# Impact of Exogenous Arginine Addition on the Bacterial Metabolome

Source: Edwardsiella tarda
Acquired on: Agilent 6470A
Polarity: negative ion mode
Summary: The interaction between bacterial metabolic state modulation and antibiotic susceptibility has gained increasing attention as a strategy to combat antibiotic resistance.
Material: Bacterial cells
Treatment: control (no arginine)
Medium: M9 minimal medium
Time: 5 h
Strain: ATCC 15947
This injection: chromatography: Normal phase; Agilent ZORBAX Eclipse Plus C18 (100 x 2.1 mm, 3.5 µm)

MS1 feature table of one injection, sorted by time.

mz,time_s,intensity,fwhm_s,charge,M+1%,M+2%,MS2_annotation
116.0694,550,2.2e7,2,-,-,-,
614.3304,550,1.8e7,6,1,33,-,
130.9429,551,6.1e7,63,-,-,-,
533.2681,551,9.1e6,4,1,15,-,
116.9194,551,7.2e6,19,-,-,-,
100.9322,551,1.6e7,7,-,-,-,
886.5226,552,5.9e7,10,1,48,15,
521.1598,552,1.2e7,13,-,-,-,
951.5464,552,5.9e6,9,1,59,-,C44H86N2NaO14P2-
565.2050,553,1.5e7,7,1,27,-,
1394.8493,553,1.5e7,6,1,75,36,
461.2984,553,1.3e7,6,1,26,-,
929.5658,554,3.2e8,5,1,49,16,
467.2837,554,5.2e7,6,1,11,-,
103.2855,554,1.0e7,5,-,-,-,
529.3021,554,7.4e6,5,1,34,-,
267.2326,554,1.4e8,7,1,17,2,
492.2717,554,8.7e6,11,1,24,-,
465.3297,555,6.9e6,7,-,-,-,
196.0369,555,6.1e6,7,-,-,-,
464.2780,555,6.9e9,7,1,21,4,
116.0694,555,7.4e7,7,-,-,-,
116.0720,555,3.2e7,7,-,-,-,
116.3202,555,1.6e7,7,-,-,-,
116.3228,555,7.1e6,6,-,-,-,
538.3146,555,1.4e7,5,1,31,-,
465.2418,555,8.6e6,7,-,-,-,
506.2856,555,7.4e6,5,-,-,-,
564.2023,556,4.1e7,7,-,-,-,
943.5801,557,1.1e7,4,1,50,17,
520.3028,557,6.6e6,5,1,37,-,C25H47NO8P-
522.2829,558,1.9e7,4,1,24,-,C24H45NO9P-
917.5651,559,2.0e7,4,1,55,15,
478.2931,560,2.0e8,7,1,25,4,
397.2408,560,1.7e7,4,1,22,-,
552.2019,560,6.6e6,4,1,31,-,
255.2323,560,3.1e7,4,1,18,-,
281.2478,560,9.6e6,4,1,21,-,
452.2780,561,1.4e9,4,1,25,4,
874.5226,561,4.4e7,4,1,48,13,
905.5649,561,2.1e7,4,1,47,15,C42H87N2O14P2-
100.9322,561,1.7e7,5,-,-,-,
113.0694,561,1.7e7,4,-,-,-,
131.9429,561,7.2e6,18,-,-,-,
421.2361,561,2.8e9,10,1,21,4,C20H38O7P-
843.4802,561,3.8e7,7,1,47,13,C40H77O14P2-
520.2645,561,3.3e7,5,1,26,-,
105.3089,561,3.1e7,10,-,-,-,
132.9220,561,1.6e7,7,-,-,-,
105.3111,561,1.2e7,10,-,-,-,
423.8351,561,7.3e6,4,-,-,-,
105.5596,561,6.4e6,10,-,-,-,
113.0715,562,1.1e7,4,-,-,-,
466.2926,563,7.3e6,2,1,35,-,
418.6600,563,6.7e6,5,-,-,-,
132.9220,563,1.6e7,2,-,-,-,
110.9744,563,1.1e7,192,-,-,-,
489.2229,564,8.8e7,8,1,22,4,C21H39NaO9P-
557.2103,564,9.1e6,9,1,24,-,
450.2617,564,7.5e6,29,1,24,-,LPE 16:1; C21H42NO7P [M-H]-
625.1985,565,5.4e6,8,-,-,-,
536.2986,565,5.4e6,5,1,28,-,
421.2895,566,6.9e6,5,-,-,-,
421.2701,569,1.1e7,2,-,-,-,
123.8182,571,7.0e6,6,-,-,-,
495.2727,572,6.5e8,9,1,27,6,
563.2595,572,1.4e7,10,1,28,6,
478.2942,573,3.7e8,5,1,29,5,
546.2807,573,1.9e7,5,1,27,7,
132.9222,573,1.4e7,16,-,-,-,
281.2480,573,7.9e6,5,1,21,-,
116.9195,573,6.8e6,6,-,-,-,
123.8187,573,7.5e6,6,-,-,-,
594.3044,573,5.7e6,8,1,33,7,C27H49NO11P-
449.2302,575,5.2e6,8,1,23,-,C21H38O8P-
112.9844,579,5.6e7,23,1,3,1,
174.9550,579,8.3e6,21,1,4,-,
375.2746,582,1.3e7,5,1,24,4,
654.3624,583,5.2e6,6,1,36,-,
483.2726,583,1.3e8,9,1,26,4,
506.2872,583,4.2e7,5,1,27,5,
409.2356,583,3.1e7,5,1,22,3,
447.2508,583,2.4e7,6,1,24,5,
581.5259,583,1.5e7,14,1,35,8,
563.2595,584,2.9e7,4,1,26,-,
123.8179,584,1.4e7,2,-,-,-,
108.8127,584,1.2e7,2,-,-,-,
495.4805,584,7.5e6,5,1,32,-,
495.2728,585,1.4e9,5,1,27,5,
123.8182,585,1.6e7,5,-,-,-,
339.1992,585,7.6e6,5,1,18,-,
123.8211,585,6.8e6,4,-,-,-,
991.5545,585,5.5e6,3,1,54,-,C46H89O18P2-
523.2672,585,5.3e6,6,1,30,-,
931.5328,586,1.9e7,3,1,45,14,
492.2725,586,3.0e7,7,1,26,-,
509.2874,587,2.6e7,8,1,26,7,
432.5493,587,1.1e7,7,-,-,-,
437.9800,587,1.1e7,7,-,-,-,
857.4953,587,9.8e6,6,1,47,13,
